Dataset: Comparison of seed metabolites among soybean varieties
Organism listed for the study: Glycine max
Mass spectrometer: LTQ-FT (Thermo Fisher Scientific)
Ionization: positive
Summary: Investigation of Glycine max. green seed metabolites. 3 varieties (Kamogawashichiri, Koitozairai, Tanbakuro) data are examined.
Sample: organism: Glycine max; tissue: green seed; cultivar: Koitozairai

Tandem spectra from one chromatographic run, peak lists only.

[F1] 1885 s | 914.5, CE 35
abundant [> 30 %]: 423.4 / 441.3 / 599.4 / 605.1 / 617.0 / 781.1
less abundant [5–30 %]: 405.3 / 424.4 / 442.4 / 458.5 / 581.4 / 600.5 / 618.1 / 635.1 / 737.2 / 748.9 / 763.1 / 767.0

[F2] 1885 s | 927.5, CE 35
abundant [> 30 %]: 423.3 / 581.3
less abundant [5–30 %]: 365.3 / 405.3 / 424.6 / 493.3 / 511.3 / 582.5 / 599.5 / 669.3
low abundance [≤ 5 %]: 280.5 / 283.2 / 379.6 / 441.0 / 598.8 / 600.4 / 651.2 / 654.3

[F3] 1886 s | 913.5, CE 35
abundant [> 30 %]: 423.3 / 441.3 / 599.3 / 605.2 / 617.1
less abundant [5–30 %]: 365.1 / 405.4 / 458.9 / 551.3 / 581.4 / 635.1 / 737.2 / 749.1 / 763.1 / 767.1 / 781.1
low abundance [≤ 5 %]: 569.2 / 761.5

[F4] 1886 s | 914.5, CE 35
abundant [> 30 %]: 423.4 / 441.3 / 599.3 / 605.1 / 617.0 / 766.9
less abundant [5–30 %]: 405.5 / 424.4 / 458.9 / 581.3 / 600.3 / 616.3 / 618.1 / 635.1 / 737.2 / 763.1 / 781.0
low abundance [≤ 5 %]: 749.1

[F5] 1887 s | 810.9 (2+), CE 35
abundant [> 30 %]: 680.1 / 736.7
less abundant [5–30 %]: 666.0 / 666.9 / 681.2 / 722.7 / 727.8 / 737.6 / 788.1 / 789.1 / 793.2 / 994.5 / 1065.5 / 1164.7 / 1165.6 / 1221.7
low abundance [≤ 5 %]: 794.1 / 1222.8

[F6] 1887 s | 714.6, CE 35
abundant [> 30 %]: 696.4
less abundant [5–30 %]: 534.4 / 573.5
low abundance [≤ 5 %]: 516.6 / 574.6 / 697.4

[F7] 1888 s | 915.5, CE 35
abundant [> 30 %]: 423.4 / 441.4 / 599.3 / 600.3 / 605.1 / 617.0 / 618.1
less abundant [5–30 %]: 424.5 / 442.4 / 459.0 / 581.5 / 606.1 / 635.2 / 737.0 / 763.1 / 767.1 / 768.2 / 781.1

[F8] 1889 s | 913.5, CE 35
abundant [> 30 %]: 423.4 / 441.3 / 599.2 / 617.0
less abundant [5–30 %]: 405.4 / 581.4 / 604.7 / 605.3 / 616.3 / 635.1 / 737.2 / 748.9 / 763.1 / 767.2 / 781.3
low abundance [≤ 5 %]: 305.1 / 458.1 / 569.3

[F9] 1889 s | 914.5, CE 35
abundant [> 30 %]: 423.3 / 441.3 / 599.3 / 605.2 / 617.1 / 767.1
less abundant [5–30 %]: 405.5 / 442.4 / 458.7 / 581.4 / 600.4 / 616.4 / 635.0 / 737.2 / 749.1 / 763.2 / 781.0
low abundance [≤ 5 %]: 424.4

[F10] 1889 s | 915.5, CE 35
abundant [> 30 %]: 423.4 / 441.4 / 599.2 / 600.3 / 605.1 / 617.1 / 618.1 / 767.1
less abundant [5–30 %]: 424.5 / 442.3 / 581.4 / 606.0 / 634.9 / 737.0 / 748.9 / 762.8 / 768.1 / 781.1

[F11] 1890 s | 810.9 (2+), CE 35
abundant [> 30 %]: 680.2 / 736.7
less abundant [5–30 %]: 665.9 / 666.7 / 681.1 / 722.4 / 723.2 / 727.8 / 737.6 / 788.1 / 793.2 / 1065.6 / 1164.6 / 1165.6 / 1221.6 / 1222.7
low abundance [≤ 5 %]: 794.1 / 1066.6

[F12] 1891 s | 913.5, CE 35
abundant [> 30 %]: 423.4 / 441.4 / 599.3 / 605.2 / 617.0
less abundant [5–30 %]: 405.4 / 458.8 / 581.4 / 616.3 / 635.3 / 737.3 / 749.1 / 762.8 / 767.0 / 781.1
low abundance [≤ 5 %]: 323.2 / 634.7 / 763.4
